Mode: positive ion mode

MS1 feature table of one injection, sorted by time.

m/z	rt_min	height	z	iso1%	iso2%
634.632	15.59	3.6e1	-	-	-
520.485	15.59	2.8e1	-	-	-
542.568	15.59	2.1e1	-	-	-
514.542	15.59	1.8e1	-	-	-
413.266	15.59	1.3e1	-	-	-
472.484	15.59	1.3e1	-	-	-
499.534	15.59	1.2e1	-	-	-
702.706	15.59	1.0e1	-	-	-
622.631	15.60	4.2e1	-	-	-
551.546	15.60	3.4e1	-	-	-
101.014	15.60	2.6e1	-	-	-
578.566	15.61	6.4e1	-	-	-
165.995	15.61	3.4e1	-	-	-
565.559	15.61	2.9e1	-	-	-
569.584	15.61	2.6e1	-	-	-
684.650	15.61	1.5e1	-	-	-
533.490	15.61	1.1e1	-	-	-
481.445	15.61	1.1e1	-	-	-
113.968	15.62	6.4e1	-	-	-
140.996	15.62	6.2e1	-	-	-
538.535	15.62	6.1e1	-	-	-
186.985	15.62	4.1e1	-	-	-
138.978	15.62	3.1e1	-	-	-
496.490	15.62	2.9e1	-	-	-
542.551	15.62	2.8e1	-	-	-
689.684	15.62	1.5e1	-	-	-
178.993	15.62	1.4e1	-	-	-
550.539	15.63	5.8e1	-	-	-
580.583	15.63	5.4e1	-	-	-
554.565	15.63	4.5e1	-	-	-
146.986	15.63	3.6e1	-	-	-
154.992	15.63	3.4e1	-	-	-
636.651	15.63	3.3e1	-	-	-
624.629	15.63	2.9e1	-	-	-
546.502	15.63	2.8e1	-	-	-
595.600	15.64	3.1e1	-	-	-
600.559	15.64	2.7e1	-	-	-
568.573	15.64	4.5e1	-	-	-
593.595	15.64	2.7e1	-	-	-
609.608	15.64	2.4e1	-	-	-
572.517	15.64	2.1e1	-	-	-
625.649	15.64	1.7e1	-	-	-
530.474	15.64	1.1e1	-	-	-
516.463	15.64	1.1e1	-	-	-
287.894	15.64	9.8e0	-	-	-
553.561	15.65	2.9e1	-	-	-
284.920	15.65	2.3e1	-	-	-
300.897	15.65	2.3e1	-	-	-
605.582	15.65	2.3e1	-	-	-
639.161	15.65	1.8e1	-	-	-
686.674	15.65	1.7e1	-	-	-
606.598	15.66	5.3e1	-	-	-
661.638	15.66	2.2e1	-	-	-
589.550	15.66	1.8e1	-	-	-
384.351	15.67	6.2e1	-	-	-
540.548	15.67	4.4e1	-	-	-
313.911	15.67	2.2e1	-	-	-
633.632	15.67	2.0e1	-	-	-
528.549	15.67	1.9e1	-	-	-
287.904	15.67	1.5e1	-	-	-
149.025	15.67	1.1e1	-	-	-
560.517	15.68	3.5e1	-	-	-
142.990	15.68	3.0e1	-	-	-
509.488	15.68	1.7e1	-	-	-
679.693	15.68	1.5e1	-	-	-
113.521	15.68	1.2e1	-	-	-
566.568	15.69	6.4e1	-	-	-
576.553	15.69	6.0e1	-	-	-
634.637	15.69	3.6e1	-	-	-
563.534	15.69	2.8e1	-	-	-
631.606	15.69	1.9e1	-	-	-
616.592	15.69	3.7e1	1	49	-
539.545	15.69	3.2e1	-	-	-
453.787	15.69	3.1e1	-	-	-
541.557	15.69	2.1e1	-	-	-
544.499	15.69	1.8e1	-	-	-
513.522	15.69	1.4e1	-	-	-
117.966	15.69	1.1e1	-	-	-
556.583	15.70	2.0e1	-	-	-
300.902	15.70	1.9e1	-	-	-
573.523	15.70	1.1e1	-	-	-
763.440	15.71	6.5e1	-	-	-
554.572	15.71	4.9e1	-	-	-
841.522	15.71	4.9e1	1	54	-
622.639	15.71	4.0e1	-	-	-
624.646	15.71	3.6e1	-	-	-
533.494	15.71	1.1e1	-	-	-
548.524	15.72	5.4e1	-	-	-
604.592	15.72	5.2e1	-	-	-
243.888	15.72	4.4e1	-	-	-
241.894	15.72	4.1e1	-	-	-
610.625	15.72	4.0e1	-	-	-
245.888	15.72	2.4e1	-	-	-
647.631	15.72	1.9e1	-	-	-
551.545	15.73	2.8e1	-	-	-
103.961	15.73	2.6e1	-	-	-
492.449	15.73	1.9e1	-	-	-
520.493	15.74	3.2e1	-	-	-
591.566	15.74	3.0e1	-	-	-
561.528	15.74	1.8e1	-	-	-
668.612	15.74	1.5e1	-	-	-
504.460	15.74	1.5e1	-	-	-
540.555	15.75	5.1e1	-	-	-
618.598	15.75	4.5e1	-	-	-
588.548	15.75	4.2e1	-	-	-
145.963	15.75	3.1e1	-	-	-
559.521	15.75	1.7e1	-	-	-
704.700	15.75	1.6e1	-	-	-
639.171	15.75	1.3e1	-	-	-
928.246	15.75	1.1e1	-	-	-
620.618	15.75	5.7e1	-	-	-
569.592	15.75	2.5e1	-	-	-
842.540	15.75	2.3e1	-	-	-
549.524	15.75	1.9e1	-	-	-
470.481	15.75	1.7e1	-	-	-
413.270	15.75	1.6e1	-	-	-
101.967	15.75	1.2e1	-	-	-
466.436	15.75	1.1e1	-	-	-
564.545	15.76	6.2e1	-	-	-
406.337	15.76	5.4e1	-	-	-
591.576	15.76	2.8e1	-	-	-
597.608	15.76	2.4e1	-	-	-
182.194	15.76	2.2e1	-	-	-
224.994	15.76	2.2e1	-	-	-
601.549	15.76	1.8e1	-	-	-
657.629	15.76	1.3e1	-	-	-
578.575	15.77	6.2e1	1	49	-
648.649	15.77	3.2e1	-	-	-
638.646	15.77	3.2e1	-	-	-
551.534	15.77	3.0e1	-	-	-
575.544	15.77	2.5e1	-	-	-
101.014	15.77	2.0e1	-	-	-
692.706	15.77	1.7e1	-	-	-
568.583	15.78	5.3e1	-	-	-
582.595	15.78	4.3e1	-	-	-
352.199	15.78	4.2e1	-	-	-
593.587	15.78	3.1e1	-	-	-
484.488	15.78	3.0e1	-	-	-
619.602	15.78	2.3e1	-	-	-
656.602	15.78	2.3e1	-	-	-
398.210	15.78	2.1e1	-	-	-
183.957	15.78	2.0e1	-	-	-
535.517	15.78	1.9e1	-	-	-
698.657	15.78	1.2e1	-	-	-
580.581	15.79	6.6e1	-	-	-
140.998	15.79	4.8e1	-	-	-
664.658	15.79	3.4e1	-	-	-
496.482	15.79	3.3e1	-	-	-
482.479	15.79	2.7e1	-	-	-
676.687	15.79	2.5e1	-	-	-
394.230	15.79	2.1e1	-	-	-
613.598	15.79	1.2e1	-	-	-
493.459	15.79	1.0e1	-	-	-
510.510	15.80	4.5e1	-	-	-
586.537	15.80	2.5e1	-	-	-
622.639	15.80	4.5e1	-	-	-
494.470	15.80	2.8e1	-	-	-
542.570	15.80	2.5e1	-	-	-
300.906	15.80	2.3e1	-	-	-
540.547	15.81	4.4e1	-	-	-
602.575	15.81	3.5e1	-	-	-
600.548	15.81	3.2e1	-	-	-
638.664	15.81	2.5e1	-	-	-
245.881	15.81	1.9e1	-	-	-
137.967	15.81	1.8e1	-	-	-
142.964	15.81	1.6e1	-	-	-
587.537	15.81	1.6e1	-	-	-
170.101	15.81	1.5e1	-	-	-
534.503	15.82	4.3e1	-	-	-
574.539	15.82	4.1e1	-	-	-
661.642	15.82	2.0e1	-	-	-
507.472	15.82	1.7e1	-	-	-
625.661	15.82	1.7e1	-	-	-
466.428	15.82	1.6e1	-	-	-
684.659	15.82	1.5e1	-	-	-
702.554	15.82	1.1e1	-	-	-
100.092	15.82	1.0e1	-	-	-
245.885	15.83	2.3e1	-	-	-
572.513	15.83	2.1e1	-	-	-
686.673	15.83	2.1e1	-	-	-
201.007	15.83	1.1e1	-	-	-
498.500	15.84	3.2e1	-	-	-
586.531	15.84	2.5e1	-	-	-
647.625	15.84	1.9e1	-	-	-
136.027	15.84	1.5e1	-	-	-
497.500	15.84	1.2e1	-	-	-
594.604	15.85	5.6e1	-	-	-
663.669	15.85	2.3e1	-	-	-
617.581	15.85	2.1e1	-	-	-
497.489	15.85	1.4e1	-	-	-
100.960	15.85	1.1e1	-	-	-
562.531	15.86	5.1e1	1	56	-
596.611	15.86	3.7e1	-	-	-
623.645	15.86	2.9e1	-	-	-
163.995	15.86	2.6e1	-	-	-
551.550	15.86	2.5e1	-	-	-
539.534	15.86	2.3e1	-	-	-
678.688	15.86	2.0e1	-	-	-
645.613	15.86	2.0e1	-	-	-
110.521	15.86	1.9e1	-	-	-
639.670	15.86	1.9e1	-	-	-
181.988	15.86	1.1e1	-	-	-
593.592	15.86	3.2e1	-	-	-
103.956	15.86	1.9e1	-	-	-
654.598	15.86	1.7e1	-	-	-
456.458	15.86	1.3e1	-	-	-
594.596	15.87	5.9e1	-	-	-
554.561	15.88	6.0e1	-	-	-
524.521	15.88	5.4e1	-	-	-
622.630	15.88	4.7e1	-	-	-
652.665	15.88	3.4e1	-	-	-
183.968	15.88	2.4e1	-	-	-
573.532	15.88	1.3e1	-	-	-
636.648	15.89	4.9e1	-	-	-
526.539	15.89	4.0e1	-	-	-
650.665	15.89	3.8e1	-	-	-
549.521	15.89	3.5e1	-	-	-
692.675	15.89	2.0e1	-	-	-
523.498	15.89	1.8e1	-	-	-
604.582	15.90	6.2e1	-	-	-
562.539	15.90	6.2e1	-	-	-
660.647	15.90	4.4e1	-	-	-
550.542	15.91	5.9e1	1	49	-
618.606	15.91	5.1e1	-	-	-
146.984	15.91	4.3e1	-	-	-
616.586	15.91	4.2e1	-	-	-
607.609	15.91	3.0e1	-	-	-
662.657	15.91	2.9e1	-	-	-
674.668	15.91	2.8e1	-	-	-
690.687	15.91	2.5e1	-	-	-
245.878	15.91	2.0e1	-	-	-
137.970	15.91	1.6e1	-	-	-
632.623	15.91	4.6e1	-	-	-
243.893	15.91	3.7e1	-	-	-
496.492	15.91	3.5e1	-	-	-
605.572	15.91	3.2e1	-	-	-
591.570	15.91	2.8e1	-	-	-
546.492	15.91	2.8e1	-	-	-
520.495	15.91	2.7e1	-	-	-
688.670	15.91	2.2e1	-	-	-
652.681	15.91	2.1e1	-	-	-
554.572	15.92	5.4e1	-	-	-
602.562	15.92	3.6e1	-	-	-
665.672	15.92	1.7e1	-	-	-
612.643	15.92	1.4e1	-	-	-
581.588	15.93	3.7e1	-	-	-
631.600	15.93	2.0e1	-	-	-
602.572	15.94	5.0e1	-	-	-
596.610	15.94	4.6e1	-	-	-
588.558	15.94	4.4e1	-	-	-
610.627	15.94	4.1e1	-	-	-
522.502	15.94	3.8e1	-	-	-
241.891	15.94	3.7e1	-	-	-
569.591	15.94	2.7e1	-	-	-
642.595	15.94	2.0e1	-	-	-
664.658	15.95	4.4e1	-	-	-
512.529	15.95	3.6e1	-	-	-
508.487	15.95	3.5e1	-	-	-
676.672	15.95	3.4e1	-	-	-
157.090	15.95	1.3e1	-	-	-
464.414	15.95	1.2e1	-	-	-
498.506	15.96	2.9e1	-	-	-
715.190	15.96	2.1e1	-	-	-
659.631	15.96	1.5e1	-	-	-
504.453	15.96	1.4e1	-	-	-
113.019	15.97	4.5e1	-	-	-
665.688	15.97	1.6e1	-	-	-
689.695	15.97	1.2e1	-	-	-
407.345	15.97	1.1e1	-	-	-
555.575	15.97	2.6e1	-	-	-
183.971	15.97	1.7e1	-	-	-
677.656	15.97	1.3e1	-	-	-
536.519	15.98	4.9e1	-	-	-
534.510	15.98	3.5e1	-	-	-
563.532	15.98	3.0e1	-	-	-
674.658	15.98	2.8e1	-	-	-
506.473	15.98	2.5e1	-	-	-
623.630	15.98	2.4e1	-	-	-
628.586	15.98	2.4e1	-	-	-
140.970	15.98	1.9e1	-	-	-
453.781	15.98	1.7e1	-	-	-
684.635	15.98	1.4e1	-	-	-
513.532	15.98	1.4e1	-	-	-
533.483	15.98	1.3e1	-	-	-
576.555	15.99	5.0e1	-	-	-
243.889	15.99	3.6e1	-	-	-
650.653	15.99	3.4e1	-	-	-
639.674	15.99	1.8e1	-	-	-
701.671	15.99	1.2e1	-	-	-
697.658	15.99	1.1e1	-	-	-
526.526	16.00	4.3e1	-	-	-
250.188	16.00	3.3e1	-	-	-
686.662	16.01	2.5e1	-	-	-
182.193	16.01	2.1e1	-	-	-
163.988	16.01	1.3e1	-	-	-
620.616	16.02	5.9e1	-	-	-
644.610	16.02	3.3e1	1	65	-
595.595	16.02	3.2e1	-	-	-
311.572	16.02	1.7e1	-	-	-
105.959	16.02	1.2e1	-	-	-
619.618	16.02	5.3e1	-	-	-
634.630	16.02	5.2e1	-	-	-
510.502	16.02	4.2e1	-	-	-
508.481	16.02	2.8e1	-	-	-
633.620	16.02	2.6e1	-	-	-
492.267	16.02	1.6e1	-	-	-
478.446	16.02	1.1e1	-	-	-
115.971	16.02	1.0e1	-	-	-
552.554	16.03	5.8e1	-	-	-
143.964	16.03	5.5e1	-	-	-
222.151	16.03	3.3e1	-	-	-
674.650	16.03	2.8e1	-	-	-
494.470	16.03	2.5e1	-	-	-
275.277	16.03	2.1e1	-	-	-
653.656	16.03	1.7e1	-	-	-
550.535	16.04	5.9e1	-	-	-
554.568	16.04	5.2e1	-	-	-
223.994	16.04	5.1e1	-	-	-
647.616	16.04	2.7e1	-	-	-
677.684	16.04	1.4e1	-	-	-
609.611	16.05	3.1e1	-	-	-
484.491	16.05	2.2e1	-	-	-
700.700	16.05	2.1e1	-	-	-
687.666	16.05	1.2e1	-	-	-
576.561	16.06	5.1e1	-	-	-
165.995	16.06	1.8e1	-	-	-
142.996	16.06	1.3e1	-	-	-
471.378	16.06	1.1e1	-	-	-
536.523	16.07	5.2e1	-	-	-
146.986	16.07	4.9e1	-	-	-
636.645	16.07	4.3e1	-	-	-
688.683	16.07	2.3e1	-	-	-
492.463	16.07	1.6e1	-	-	-
101.512	16.07	1.6e1	-	-	-
422.384	16.07	1.0e1	-	-	-
339.346	16.08	2.1e1	-	-	-
494.812	16.08	1.7e1	-	-	-
171.153	16.08	1.4e1	-	-	-
564.551	16.08	6.3e1	-	-	-
568.581	16.08	6.2e1	-	-	-
648.642	16.08	4.7e1	1	48	-
588.556	16.08	4.3e1	-	-	-
103.962	16.08	2.9e1	-	-	-
595.609	16.08	2.9e1	-	-	-
560.528	16.08	2.8e1	-	-	-
637.657	16.08	1.9e1	-	-	-
184.992	16.09	6.1e1	-	-	-
632.614	16.09	4.5e1	-	-	-
642.601	16.09	2.3e1	-	-	-
182.191	16.09	1.5e1	-	-	-
576.550	16.10	5.3e1	-	-	-
524.522	16.10	4.3e1	-	-	-
243.893	16.10	3.2e1	-	-	-
526.546	16.10	3.1e1	-	-	-
186.986	16.10	2.8e1	-	-	-
617.576	16.10	2.7e1	-	-	-
658.624	16.10	2.2e1	-	-	-
145.956	16.10	1.9e1	-	-	-
136.025	16.10	1.5e1	-	-	-
593.593	16.11	3.6e1	-	-	-
662.658	16.11	3.0e1	-	-	-
537.519	16.11	2.1e1	-	-	-
100.013	16.11	1.7e1	-	-	-
497.499	16.11	1.4e1	-	-	-
732.744	16.11	1.3e1	-	-	-
165.998	16.11	1.2e1	-	-	-
582.597	16.12	5.5e1	-	-	-
624.634	16.12	4.3e1	-	-	-
646.630	16.12	4.0e1	-	-	-
610.640	16.12	3.9e1	-	-	-
100.016	16.12	2.1e1	-	-	-
692.713	16.12	1.5e1	-	-	-
115.968	16.12	1.5e1	-	-	-
686.664	16.13	2.8e1	-	-	-
628.572	16.13	2.7e1	-	-	-
714.668	16.13	1.8e1	-	-	-
224.986	16.13	1.2e1	-	-	-
146.987	16.13	4.6e1	-	-	-
602.570	16.13	4.4e1	-	-	-
596.610	16.13	4.2e1	-	-	-
617.592	16.13	2.2e1	-	-	-
600.554	16.13	2.1e1	-	-	-
511.506	16.13	1.7e1	-	-	-
527.533	16.13	1.6e1	-	-	-
611.634	16.13	1.5e1	-	-	-
668.615	16.13	1.5e1	-	-	-
680.699	16.13	1.4e1	-	-	-
627.559	16.13	1.0e1	-	-	-
452.415	16.13	1.0e1	-	-	-
609.625	16.14	2.4e1	-	-	-
520.486	16.14	2.3e1	-	-	-
102.077	16.14	1.2e1	-	-	-
149.029	16.14	1.1e1	-	-	-
391.286	16.14	1.1e1	-	-	-
590.574	16.15	5.0e1	-	-	-
182.197	16.15	2.5e1	-	-	-
702.700	16.15	1.9e1	-	-	-
541.542	16.15	1.8e1	-	-	-
497.474	16.15	1.4e1	-	-	-
618.595	16.16	5.1e1	-	-	-
